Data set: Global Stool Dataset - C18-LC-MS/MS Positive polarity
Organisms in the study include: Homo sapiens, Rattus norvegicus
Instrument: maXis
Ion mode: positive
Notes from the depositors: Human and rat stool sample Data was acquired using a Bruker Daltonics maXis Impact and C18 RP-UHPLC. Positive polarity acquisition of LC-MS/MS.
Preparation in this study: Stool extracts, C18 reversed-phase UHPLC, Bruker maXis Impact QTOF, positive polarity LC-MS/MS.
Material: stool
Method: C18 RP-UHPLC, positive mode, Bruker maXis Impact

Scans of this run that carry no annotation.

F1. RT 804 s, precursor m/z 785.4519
509.3526;1.00
679.4121;0.78
680.4163;0.43
510.3564;0.42
233.1065;0.42
537.3569;0.35
785.4500;0.33
681.4146;0.32
195.0808;0.22
207.0918;0.20
569.3743;0.20
171.0674;0.20
218.0964;0.20
192.0800;0.18
767.4405;0.18
768.4431;0.18
293.1255;0.18
739.4352;0.17
492.3265;0.17
494.3399;0.15
193.0660;0.15
508.3410;0.15
538.3605;0.15
507.3356;0.15
348.1368;0.15
194.0962;0.14
261.1142;0.14
235.0946;0.13

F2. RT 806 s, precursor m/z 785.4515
509.3506;1.00
679.4137;0.77
233.1071;0.60
510.3573;0.39
537.3563;0.36
767.4398;0.34
680.4157;0.31
681.4097;0.31
785.4523;0.30
538.3589;0.29
195.0822;0.26
494.3406;0.26
171.0667;0.25
293.1259;0.24
207.0898;0.23
401.1481;0.22
209.1065;0.22
192.0814;0.21
193.0632;0.21
235.0970;0.20
507.3397;0.20
350.1316;0.19
178.0777;0.19
739.4286;0.18
275.1255;0.18
741.4322;0.18
194.0964;0.17
291.1191;0.17

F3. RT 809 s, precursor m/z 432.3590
191.1060;1.00
151.0747;0.65
164.0829;0.37
189.0904;0.29
192.1091;0.20
295.2986;0.16
205.1203;0.14
177.0914;0.14
163.1088;0.11
152.0821;0.11
165.0889;0.08
175.0739;0.08
151.1460;0.08
203.1071;0.08
153.0821;0.08
190.0918;0.07
135.0792;0.06
173.0963;0.06
176.0793;0.06
163.0726;0.05
123.0779;0.05
123.1176;0.05
137.1306;0.05
217.1237;0.05
219.1324;0.05
149.0608;0.05
416.1463;0.04
111.0763;0.04

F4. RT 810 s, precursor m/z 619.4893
619.4920;1.00
540.0057;0.77
321.2385;0.46
558.0172;0.46
477.9894;0.36
617.4712;0.36
393.9694;0.35
455.9872;0.33
475.9935;0.30
415.9666;0.26
289.9423;0.21
413.9690;0.21
331.9546;0.20
395.9729;0.18
351.9547;0.16
354.9342;0.13
290.0092;0.12
322.2462;0.12
371.9689;0.12
291.9362;0.11
337.2257;0.11
457.9850;0.11
373.9594;0.11
541.0079;0.11
602.0116;0.11
311.9403;0.10
391.9974;0.10
398.9643;0.10

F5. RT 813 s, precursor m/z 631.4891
333.2400;1.00
321.2400;0.50
631.4906;0.29
334.2409;0.20
629.4753;0.15
355.2600;0.11
322.2395;0.10
628.4551;0.10
629.5312;0.07
145.0984;0.07
106.0747;0.07
123.1199;0.07
303.1487;0.06
613.4584;0.06
281.2450;0.06
343.9342;0.06
330.2349;0.06
521.3051;0.06
173.0549;0.06
199.0052;0.06
217.0904;0.06
333.1527;0.06
138.1257;0.06
160.1143;0.06
322.2931;0.06
357.2842;0.06
192.9210;0.06
241.0752;0.06

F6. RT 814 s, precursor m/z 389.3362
149.0235;1.00
150.0250;0.13
389.3418;0.11
277.1187;0.09
387.3782;0.09
307.1835;0.09
345.2441;0.09
347.2933;0.09
160.1294;0.08
274.0828;0.08
310.2182;0.08
387.1757;0.08
344.1923;0.08
255.0714;0.08
144.0683;0.08
226.1059;0.08
141.9550;0.08
165.0871;0.08
167.9883;0.08
375.1728;0.08
377.0077;0.07
275.0742;0.07
343.2195;0.07
287.2018;0.07
363.2718;0.07
53.0676;0.07
187.0960;0.07
285.1909;0.07

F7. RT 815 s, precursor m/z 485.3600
485.3572;1.00
151.0764;0.14
137.0581;0.10
482.8523;0.08
222.9071;0.08
348.1568;0.08
246.1538;0.08
101.0443;0.07
421.3467;0.07
180.0269;0.07
217.0464;0.07
428.4226;0.07
211.1771;0.07
415.3581;0.07
138.0672;0.07
447.3303;0.07
144.0563;0.06
176.9835;0.06
302.2010;0.06
309.2598;0.06
149.1293;0.06
159.1147;0.06
300.1830;0.06
148.8188;0.06
241.1399;0.06
385.2263;0.06
439.0286;0.06
444.3797;0.06

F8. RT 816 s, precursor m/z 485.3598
485.3583;1.00
137.0582;0.12
151.0733;0.12
292.2326;0.07
483.3577;0.07
137.1322;0.07
336.3603;0.07
483.3733;0.07
312.2136;0.06
109.0971;0.06
336.3238;0.06
236.9083;0.06
272.9223;0.06
174.0892;0.06
231.0675;0.06
263.2049;0.06
458.3021;0.06
146.1177;0.06
241.0905;0.06
291.1022;0.05
404.8040;0.05
408.4234;0.05
440.1367;0.05
135.0869;0.05
180.9830;0.05
274.0893;0.05
303.3077;0.05
400.2339;0.05

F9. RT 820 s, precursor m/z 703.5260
703.5275;1.00
701.5225;0.13
371.2176;0.10
356.0678;0.09
306.2783;0.07
389.2552;0.07
186.1293;0.07
286.2156;0.06
418.2231;0.06
223.1357;0.06
300.0865;0.06
366.7160;0.06
368.1410;0.06
117.0948;0.06
228.1549;0.06
429.1677;0.06
643.4272;0.06
658.1934;0.06
175.1057;0.06
204.0799;0.06
233.0933;0.06
402.1171;0.06
492.8005;0.06
219.2189;0.06
316.1844;0.06
374.0378;0.06
377.2342;0.06
503.3607;0.06

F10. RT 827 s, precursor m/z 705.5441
705.5434;1.00
703.5250;0.59
524.5001;0.19
165.0921;0.10
525.5101;0.09
542.5078;0.09
487.8487;0.09
187.0170;0.08
400.2656;0.08
163.0781;0.08
264.2119;0.08
670.6847;0.07
191.8869;0.07
691.4807;0.07
552.4498;0.07
627.9264;0.07
203.1428;0.07
660.5564;0.07
686.4512;0.07
684.5880;0.06
275.1960;0.06
488.3713;0.06
265.1498;0.06
547.4761;0.06
563.3751;0.06
578.3873;0.06
263.2726;0.06
435.4329;0.06

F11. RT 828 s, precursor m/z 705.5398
705.5409;1.00
703.5226;0.20
524.4992;0.06
525.5087;0.05
201.1626;0.04
702.5519;0.04
430.3376;0.04
399.1317;0.04
552.6973;0.04
542.5894;0.04
306.2767;0.04
213.1631;0.04
554.3247;0.04
566.4032;0.03
353.2937;0.03
257.0814;0.03
293.1166;0.03
239.1499;0.03
278.1518;0.03
279.1273;0.03
455.4425;0.03
371.7384;0.03
337.0969;0.03
289.2094;0.03
162.9055;0.03
157.1002;0.03
165.0895;0.03
262.1867;0.03

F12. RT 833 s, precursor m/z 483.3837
483.3865;1.00
287.2384;0.43
135.1143;0.41
191.1801;0.33
480.5449;0.21
288.2422;0.20
441.2931;0.18
119.0834;0.18
175.1488;0.17
218.1606;0.16
177.1645;0.15
215.1759;0.15
121.1005;0.14
149.0952;0.14
423.3563;0.14
233.1934;0.14
481.2586;0.13
137.0996;0.12
442.2957;0.12
277.1823;0.12
58.9078;0.11
183.0398;0.11
137.1333;0.11
165.0972;0.11
189.1618;0.10
275.2587;0.10
397.2608;0.10
105.0738;0.10

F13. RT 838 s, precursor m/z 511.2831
142.9392;1.00
336.7995;0.24
142.9728;0.16
175.1504;0.15
408.7821;0.14
318.7936;0.14
149.0201;0.13
341.2043;0.13
257.0816;0.13
509.3611;0.13
334.8237;0.13
302.0559;0.12
509.5719;0.12
337.8131;0.12
355.2581;0.12
407.8011;0.12
154.0483;0.12
166.1615;0.12
231.0463;0.12
278.1951;0.11
445.2140;0.11
469.3795;0.11
245.2129;0.11
181.0713;0.11
285.1841;0.11
332.1122;0.11
508.5887;0.11
99.0798;0.10

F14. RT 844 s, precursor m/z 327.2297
327.2299;1.00
325.2155;0.20
192.8733;0.14
210.8801;0.11
233.8932;0.09
284.3089;0.09
261.8949;0.09
119.0864;0.09
215.8878;0.07
178.9991;0.07
115.9673;0.07
230.8715;0.07
237.1013;0.07
310.2199;0.06
147.1167;0.06
175.1163;0.06
207.0839;0.06
232.8781;0.06
175.1505;0.06
163.0757;0.06
238.0694;0.06
241.0876;0.06
165.1127;0.06
283.1939;0.06
124.0834;0.05
240.8783;0.05
256.2627;0.05
217.8996;0.05

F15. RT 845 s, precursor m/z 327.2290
327.2276;1.00
325.2164;0.26
230.8644;0.14
220.8638;0.13
210.8818;0.12
233.8963;0.10
261.9017;0.10
186.2225;0.10
213.0180;0.08
210.0981;0.07
289.2231;0.07
235.9033;0.07
215.8955;0.06
241.1091;0.06
238.8777;0.06
163.9931;0.06
277.2079;0.06
110.1043;0.06
124.1033;0.06
143.0013;0.06
148.0825;0.06
217.8949;0.06
289.2771;0.06
309.0861;0.06
109.0950;0.06
123.0912;0.06
213.8894;0.06
234.9070;0.06

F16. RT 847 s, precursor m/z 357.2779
355.3752;1.00
177.1236;0.89
355.2808;0.82
343.2937;0.72
158.9743;0.66
261.1964;0.65
299.1678;0.64
136.1192;0.62
133.9756;0.59
145.0911;0.58
171.1234;0.58
342.3323;0.57
133.1027;0.56
175.0793;0.55
247.1683;0.55
355.4303;0.55
107.0863;0.52
182.9967;0.52
203.1750;0.51
241.1985;0.51
244.1277;0.51
129.0656;0.50
182.1266;0.50
213.9039;0.50
149.1293;0.50
159.1197;0.50
189.1214;0.50
270.1544;0.50

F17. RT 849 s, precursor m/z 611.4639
611.4622;1.00
319.2227;0.19
609.4521;0.16
164.9193;0.15
332.2342;0.11
143.0822;0.11
403.2101;0.10
402.1611;0.10
116.0797;0.09
221.1479;0.09
376.6991;0.09
457.2732;0.09
548.5886;0.09
215.0219;0.09
335.1949;0.08
609.3164;0.08
137.1346;0.08
181.1195;0.08
176.1094;0.08
328.2224;0.08
476.3621;0.08
191.1773;0.08
195.0722;0.08
397.1463;0.08
476.5833;0.08
207.1697;0.08
315.2345;0.08
316.1987;0.08

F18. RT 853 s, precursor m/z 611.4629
611.4649;1.00
319.2227;0.33
609.4501;0.20
123.1220;0.15
579.4636;0.14
301.2266;0.13
192.1514;0.13
609.3741;0.13
220.2147;0.12
215.9876;0.12
261.1466;0.11
607.7932;0.11
247.1090;0.11
609.4101;0.11
113.0606;0.11
247.1378;0.11
249.0626;0.11
203.0985;0.10
209.1772;0.10
213.0414;0.10
526.6922;0.10
164.9211;0.10
291.0819;0.10
219.0629;0.10
315.2322;0.10
452.2203;0.10
537.3748;0.10
591.0090;0.10

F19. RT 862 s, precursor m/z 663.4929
663.4944;1.00
421.2629;0.25
576.4603;0.21
577.4629;0.15
645.4834;0.14
128.0352;0.10
291.2382;0.07
477.2520;0.06
360.1833;0.06
576.3438;0.06
121.0664;0.06
383.2707;0.06
558.4453;0.06
359.2709;0.06
619.4276;0.06
214.1542;0.06
403.2568;0.05
645.5370;0.05
190.0385;0.05
435.2882;0.05
619.4731;0.05
304.1567;0.05
205.1121;0.05
247.2030;0.05
333.0586;0.05
358.1227;0.05
559.5183;0.05
585.8599;0.05

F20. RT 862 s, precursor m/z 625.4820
622.0258;1.00
623.3715;0.54
623.0297;0.45
625.4776;0.39
540.0044;0.21
623.4669;0.11
248.9857;0.10
393.9761;0.10
476.0097;0.10
289.9469;0.10
330.2127;0.09
558.0167;0.09
351.9643;0.08
349.9750;0.07
244.1720;0.07
311.9610;0.07
334.7803;0.07
355.9293;0.07
275.2260;0.07
258.9400;0.07
401.1136;0.07
564.4991;0.07
245.9981;0.07
478.0687;0.06
95.0867;0.06
275.1601;0.06
315.1888;0.06
477.9917;0.06

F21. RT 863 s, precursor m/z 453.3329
187.0371;1.00
119.0886;0.13
183.0533;0.13
297.1361;0.12
208.1694;0.12
158.9970;0.12
252.0676;0.12
190.0247;0.11
215.0364;0.11
132.9950;0.11
113.1240;0.11
188.0393;0.11
205.0466;0.11
231.1431;0.11
127.0771;0.10
105.0739;0.10
230.8591;0.10
231.1159;0.10
274.7974;0.10
236.0922;0.10
323.1501;0.10
349.1776;0.10
355.3107;0.10
190.8696;0.10
191.0976;0.10
233.1359;0.10
177.1317;0.09
250.2468;0.09

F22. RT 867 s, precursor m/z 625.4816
622.0280;1.00
623.0350;0.34
623.3732;0.34
625.4747;0.25
477.9914;0.12
559.0198;0.11
540.0088;0.11
137.1347;0.11
261.1517;0.10
623.4577;0.10
622.4474;0.09
331.9512;0.08
413.9822;0.08
623.5123;0.08
353.9520;0.06
415.9617;0.06
475.9889;0.06
207.9774;0.06
289.9556;0.06
352.9505;0.05
558.0117;0.05
228.9123;0.05
157.0207;0.05
540.9971;0.04
188.0080;0.04
540.1297;0.04
456.4278;0.04
426.0605;0.04

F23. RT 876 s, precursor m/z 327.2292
327.2290;1.00
233.8991;0.22
192.8723;0.19
325.2112;0.17
215.8878;0.14
251.9120;0.11
263.8885;0.10
222.8647;0.09
240.8681;0.09
230.8685;0.09
256.8891;0.08
261.9018;0.08
158.9645;0.07
194.8714;0.07
220.8680;0.07
243.8854;0.07
238.8830;0.07
325.1710;0.06
214.8810;0.06
242.1259;0.05
206.1954;0.05
186.2198;0.05
118.9650;0.05
202.8634;0.05
224.0425;0.05
241.8754;0.05
257.1488;0.05
235.8992;0.05

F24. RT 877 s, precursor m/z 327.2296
327.2281;1.00
233.9012;0.24
215.8902;0.16
325.2162;0.14
210.8836;0.11
230.8662;0.11
240.8996;0.09
117.9665;0.09
238.8767;0.09
96.0194;0.07
192.8732;0.07
220.8743;0.07
235.8963;0.07
202.8619;0.07
186.2246;0.07
261.8997;0.07
243.8845;0.07
307.0829;0.06
270.2268;0.06
233.9472;0.06
251.9109;0.06
265.2214;0.06
176.8621;0.06
98.9619;0.06
233.8582;0.05
246.8938;0.05
253.1958;0.05
281.8476;0.05

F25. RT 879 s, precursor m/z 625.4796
622.0283;1.00
625.4775;0.75
623.3757;0.51
623.0305;0.22
623.4504;0.15
475.9944;0.13
539.9993;0.13
317.2497;0.12
540.0177;0.12
275.1768;0.12
250.9110;0.11
448.3237;0.10
431.2049;0.10
281.9344;0.10
345.2553;0.10
332.2412;0.10
331.9590;0.10
458.9840;0.10
542.9888;0.09
248.1322;0.09
268.9442;0.09
285.3020;0.09
288.9531;0.09
496.4351;0.09
295.1320;0.08
316.2273;0.08
622.4257;0.08
221.1304;0.08

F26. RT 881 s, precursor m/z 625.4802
622.0306;1.00
623.0296;0.63
623.3763;0.63
625.4780;0.59
623.4589;0.37
540.0034;0.30
455.9923;0.21
477.9952;0.17
232.1811;0.17
199.0934;0.16
329.2643;0.14
251.0432;0.14
324.6959;0.14
622.4405;0.13
228.0952;0.13
521.8595;0.13
271.1032;0.13
331.9517;0.13
457.0016;0.13
189.0125;0.13
557.9963;0.12
395.9671;0.12
622.2277;0.12
564.1879;0.12
595.3981;0.12
268.9890;0.11
451.4773;0.11
145.0985;0.11

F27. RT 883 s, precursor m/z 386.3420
386.3408;1.00
96.0993;0.13
167.0804;0.10
127.1132;0.09
158.9672;0.09
343.2318;0.09
172.9872;0.09
149.0981;0.08
373.7695;0.08
259.0267;0.08
172.1151;0.08
341.2123;0.08
384.1916;0.08
165.0210;0.08
371.3026;0.08
304.2334;0.07
309.9004;0.07
159.0098;0.07
294.9614;0.07
383.2598;0.07
279.2276;0.07
291.0486;0.07
243.0951;0.07
384.3576;0.07
321.1028;0.06
203.1499;0.06
154.0264;0.06
235.8086;0.06

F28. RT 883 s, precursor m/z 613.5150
613.5131;1.00
611.4926;0.18
320.2248;0.15
155.0741;0.14
300.2283;0.11
315.2279;0.11
182.9998;0.10
212.0421;0.10
566.3810;0.10
339.1739;0.10
276.0349;0.09
246.9752;0.09
317.1932;0.09
276.1570;0.09
380.2612;0.09
232.2115;0.09
611.4604;0.09
185.0194;0.08
343.2274;0.08
395.4612;0.08
470.2049;0.08
504.3990;0.08
505.2829;0.08
255.1353;0.08
318.2490;0.08
332.2360;0.08
319.2299;0.07
199.0402;0.07

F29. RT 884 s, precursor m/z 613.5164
613.5162;1.00
532.2914;0.13
233.0828;0.12
537.9563;0.11
435.3382;0.10
529.8544;0.10
411.1965;0.10
611.3323;0.10
446.1461;0.09
425.1873;0.09
610.4333;0.09
263.1182;0.09
585.7399;0.09
581.4901;0.09
610.0789;0.09
189.0056;0.08
283.2643;0.08
267.0828;0.08
213.0401;0.08
474.2996;0.08
149.0907;0.08
305.1110;0.08
611.4649;0.08
137.1301;0.08
307.8635;0.08
324.2113;0.08
493.4279;0.08
305.2256;0.07

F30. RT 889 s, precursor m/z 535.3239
535.3241;1.00
319.7991;0.28
363.7902;0.21
336.8005;0.19
191.1143;0.19
114.9861;0.18
426.8021;0.18
133.0984;0.17
533.5351;0.16
170.0637;0.16
263.8701;0.15
453.7805;0.15
193.0869;0.15
292.8077;0.14
315.1819;0.14
427.8146;0.14
316.7967;0.14
189.0699;0.14
429.2878;0.14
192.0663;0.13
469.8127;0.13
491.2052;0.13
157.0158;0.13
240.1382;0.13
248.9439;0.13
284.9798;0.13
379.8116;0.13
307.7887;0.12

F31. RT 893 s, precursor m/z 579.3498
579.3506;1.00
577.4102;0.15
307.1280;0.10
448.0962;0.10
233.1937;0.10
137.0596;0.10
140.0468;0.10
322.1220;0.10
265.2472;0.10
326.1480;0.09
576.3327;0.09
158.9670;0.09
534.3707;0.09
315.1641;0.08
239.0550;0.08
259.1032;0.08
298.2852;0.08
493.2331;0.08
253.1178;0.08
452.3857;0.08
453.3755;0.07
540.3747;0.07
165.9209;0.07
376.1825;0.07
174.0658;0.07
335.2242;0.07
514.3127;0.07
556.9917;0.07

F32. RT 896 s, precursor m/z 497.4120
497.4111;1.00
495.5733;0.14
465.3818;0.14
147.1144;0.11
410.2380;0.11
436.3302;0.11
139.0807;0.10
138.0698;0.10
165.0568;0.10
124.9397;0.10
177.0949;0.10
398.2488;0.09
426.7825;0.09
495.6055;0.09
124.0924;0.09
397.7968;0.09
264.1221;0.09
273.1987;0.09
313.9869;0.09
259.1802;0.08
274.7945;0.08
337.8025;0.08
493.8389;0.08
364.1822;0.08
292.1656;0.08
318.7882;0.08
404.3531;0.08
495.3818;0.08

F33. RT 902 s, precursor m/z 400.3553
400.3556;1.00
172.1361;0.17
398.3459;0.16
244.1745;0.15
199.0204;0.14
233.0813;0.12
373.9727;0.11
335.1695;0.11
175.0190;0.10
165.1587;0.10
223.0913;0.10
309.1482;0.10
215.1910;0.09
223.0557;0.09
257.0435;0.09
179.0390;0.09
116.9830;0.09
173.0262;0.09
232.1294;0.09
339.1112;0.09
269.1820;0.09
286.0409;0.09
311.1750;0.09
358.2318;0.09
334.1841;0.08
343.2145;0.08
393.1910;0.08
398.2414;0.08

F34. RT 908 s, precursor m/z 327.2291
327.2303;1.00
217.8852;0.18
210.8828;0.18
233.9000;0.16
228.8960;0.12
222.8651;0.11
194.8724;0.10
279.9078;0.10
325.2116;0.10
115.9641;0.09
238.8763;0.08
263.8916;0.08
230.8641;0.08
245.8824;0.08
229.8894;0.08
186.2216;0.07
150.9555;0.07
220.8757;0.07
212.8815;0.06
166.0182;0.06
308.7359;0.06
315.7748;0.06
169.8562;0.06
94.0795;0.06
98.9622;0.05
240.8753;0.05
116.9684;0.05
226.8838;0.05

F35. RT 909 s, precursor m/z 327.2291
327.2288;1.00
215.8863;0.27
238.8784;0.23
233.8990;0.23
235.8935;0.22
261.8988;0.21
115.9639;0.20
202.8633;0.18
228.8936;0.17
116.9723;0.16
325.2115;0.14
264.8900;0.13
217.8643;0.13
220.8703;0.12
186.2225;0.12
243.8823;0.12
192.8724;0.11
90.9195;0.10
206.0412;0.10
210.1934;0.10
204.8682;0.10
212.9168;0.09
223.8877;0.09
307.1279;0.09
230.8855;0.09
174.8613;0.09
187.2266;0.09
283.2072;0.09

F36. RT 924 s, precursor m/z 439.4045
439.4048;1.00
327.2257;0.10
237.0951;0.09
437.1397;0.08
341.1714;0.08
81.1176;0.08
91.0522;0.07
178.9937;0.07
175.0032;0.07
197.9254;0.07
257.2283;0.07
242.2835;0.07
214.2618;0.07
297.1053;0.07
422.2859;0.07
437.4888;0.07
325.2005;0.06
437.3932;0.06
132.1003;0.06
396.2357;0.06
413.0524;0.06
329.2027;0.06
99.0819;0.06
396.1289;0.06
423.4100;0.06
437.2768;0.06
193.2027;0.06
203.0165;0.05

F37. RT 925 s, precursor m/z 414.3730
414.3730;1.00
172.1357;0.14
404.4445;0.13
328.2296;0.12
116.0625;0.11
412.3538;0.10
344.2182;0.10
185.1354;0.09
281.1570;0.09
373.2273;0.09
265.0853;0.09
258.1824;0.08
248.0756;0.08
325.2245;0.08
253.1892;0.08
397.1701;0.08
201.0107;0.07
358.3258;0.07
287.1513;0.07
399.3796;0.07
402.9867;0.07
219.0395;0.07
327.1646;0.07
119.0821;0.07
211.0183;0.07
412.4749;0.07
400.3614;0.07
341.2118;0.06

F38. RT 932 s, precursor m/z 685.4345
685.4409;1.00
487.3178;0.14
155.0763;0.11
157.0206;0.11
386.2102;0.11
191.1003;0.11
317.1891;0.10
325.2294;0.10
345.2344;0.10
546.3885;0.09
199.0904;0.09
447.2421;0.08
211.0529;0.08
451.3036;0.08
683.3043;0.08
426.2695;0.08
682.4680;0.08
389.9301;0.08
665.4760;0.08
343.2120;0.07
449.1021;0.07
173.0444;0.07
355.9891;0.06
618.4689;0.06
173.1359;0.06
172.9712;0.05
552.3613;0.05
683.4371;0.05

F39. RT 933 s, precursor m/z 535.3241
535.3227;1.00
336.7990;0.13
426.7976;0.12
301.9388;0.10
309.8159;0.10
533.2948;0.10
259.0998;0.10
296.1295;0.10
374.0840;0.09
394.1887;0.09
453.7815;0.09
239.1194;0.09
330.2890;0.09
161.0162;0.09
285.0801;0.09
158.9694;0.08
339.2794;0.08
264.2670;0.08
288.9460;0.08
354.8162;0.08
471.7993;0.08
487.3266;0.08
327.1716;0.08
430.2844;0.08
532.3772;0.08
408.7871;0.08
431.1961;0.08
201.8597;0.07

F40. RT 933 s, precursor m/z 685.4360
685.4367;1.00
552.0532;0.09
561.3345;0.08
539.3768;0.08
499.3707;0.07
617.4680;0.07
401.2726;0.07
589.2806;0.07
235.1616;0.07
429.1719;0.06
577.8954;0.06
675.5431;0.05
518.0743;0.05
636.5433;0.05
679.7602;0.05
683.3824;0.05
679.8431;0.04

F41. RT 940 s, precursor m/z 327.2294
327.2295;1.00
215.8889;0.25
192.8721;0.18
243.8810;0.17
233.8985;0.16
325.2087;0.15
210.8792;0.13
220.8704;0.12
232.8677;0.11
238.8784;0.10
228.8953;0.09
116.9679;0.09
202.8604;0.09
194.8729;0.09
263.8907;0.09
235.8966;0.08
245.8748;0.08
212.8802;0.08
230.8580;0.08
230.8902;0.08
115.9620;0.08
261.8885;0.08
264.8897;0.08
217.8911;0.07
311.0732;0.07
244.8831;0.07
201.1374;0.07
191.0014;0.07

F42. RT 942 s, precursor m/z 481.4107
481.4131;1.00
479.2614;0.15
437.2572;0.10
439.4074;0.10
223.0111;0.09
343.2174;0.09
297.1669;0.09
287.1445;0.08
109.0784;0.08
418.2475;0.08
323.1322;0.08
475.9802;0.08
436.1883;0.07
163.1493;0.07
472.4222;0.07
193.1308;0.07
316.1916;0.07
422.0407;0.07
163.0807;0.07
349.2147;0.07
345.2330;0.06
217.2017;0.06
259.1862;0.06
262.0872;0.06
265.1564;0.06
315.1895;0.06
122.1052;0.05
370.2876;0.05

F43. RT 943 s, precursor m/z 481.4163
481.4120;1.00
464.2576;0.09
359.2104;0.08
387.2499;0.08
437.2579;0.08
187.1476;0.08
287.0401;0.07
409.2796;0.07
237.0399;0.07
189.0122;0.07
285.2311;0.07
176.9888;0.07
279.1407;0.07
455.0908;0.07
174.9926;0.07
414.3460;0.06
139.0992;0.06
385.3200;0.06
194.1321;0.06
192.8906;0.06
366.1837;0.06
133.0959;0.06
311.2345;0.06
436.2464;0.06
438.2789;0.06
225.0490;0.06
352.8943;0.06
235.1006;0.05

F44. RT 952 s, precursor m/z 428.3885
428.3871;1.00
383.7769;0.17
217.0408;0.14
313.2193;0.13
316.1990;0.12
130.1021;0.12
197.0094;0.12
112.9382;0.12
140.9859;0.11
384.2599;0.11
202.1283;0.11
193.1117;0.10
285.2180;0.10
209.0912;0.09
381.3625;0.09
315.1886;0.09
420.1812;0.09
361.2100;0.09
276.2097;0.08
280.0085;0.08
176.9784;0.08
335.1406;0.08
384.4743;0.08
146.9071;0.08
259.2473;0.08
367.2648;0.08
293.2193;0.08
409.0911;0.07

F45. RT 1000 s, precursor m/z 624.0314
622.0289;1.00
540.0061;0.12
477.9889;0.05
475.9935;0.05
558.0170;0.05
624.0304;0.04
455.9838;0.04
393.9688;0.03
415.9724;0.03
413.9778;0.03
351.9554;0.03
289.9428;0.03
478.9814;0.02
559.0157;0.02
353.9536;0.02
541.0093;0.02
269.9373;0.02
391.9725;0.01
331.9546;0.01
457.9841;0.01
287.9436;0.01
349.9622;0.01
290.9257;0.01

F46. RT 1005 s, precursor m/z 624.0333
622.0292;1.00
540.0043;0.13
477.9875;0.06
558.0139;0.05
475.9932;0.03
624.0352;0.03
415.9721;0.03
455.9854;0.03
413.9753;0.03
393.9690;0.02
541.0096;0.02
289.9428;0.02
331.9526;0.02
351.9626;0.01
290.9275;0.01
457.9807;0.01
269.9381;0.01
354.9429;0.01

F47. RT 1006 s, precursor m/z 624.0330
622.0299;1.00
540.0056;0.17
477.9870;0.07
558.0159;0.06
413.9791;0.04
475.9947;0.04
393.9711;0.03
624.0315;0.03
455.9895;0.02
331.9532;0.02
415.9710;0.02
541.0089;0.02
351.9607;0.02
309.9529;0.01
289.9493;0.01
559.0167;0.01
267.9412;0.01
477.0020;0.01
274.9306;0.01
395.9678;0.01
478.9861;0.01
125.9939;0.01
457.9834;0.01
311.9464;0.01
353.9514;0.01
287.9458;0.01

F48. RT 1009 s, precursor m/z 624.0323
622.0287;1.00
540.0057;0.17
477.9881;0.06
558.0157;0.06
455.9886;0.05
393.9716;0.04
624.0355;0.03
415.9718;0.03
475.9952;0.03
413.9767;0.03
541.0098;0.03
331.9525;0.03
269.9395;0.02
351.9596;0.02
289.9407;0.02
373.9616;0.02
291.9381;0.02
287.9468;0.01
411.9824;0.01
329.9565;0.01
290.9264;0.01
288.9308;0.01

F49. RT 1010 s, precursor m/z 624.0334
622.0293;1.00
540.0061;0.19
477.9902;0.07
558.0153;0.06
413.9753;0.05
455.9861;0.05
624.0343;0.04
393.9706;0.04
415.9731;0.04
475.9933;0.03
289.9423;0.03
373.9658;0.02
541.0070;0.02
331.9526;0.02
457.9789;0.02
274.9321;0.02
288.9326;0.02
269.9346;0.02
290.9250;0.01
602.0248;0.01
227.9266;0.01
354.9427;0.01
351.9630;0.01
391.9780;0.01
395.9661;0.01
349.9631;0.01
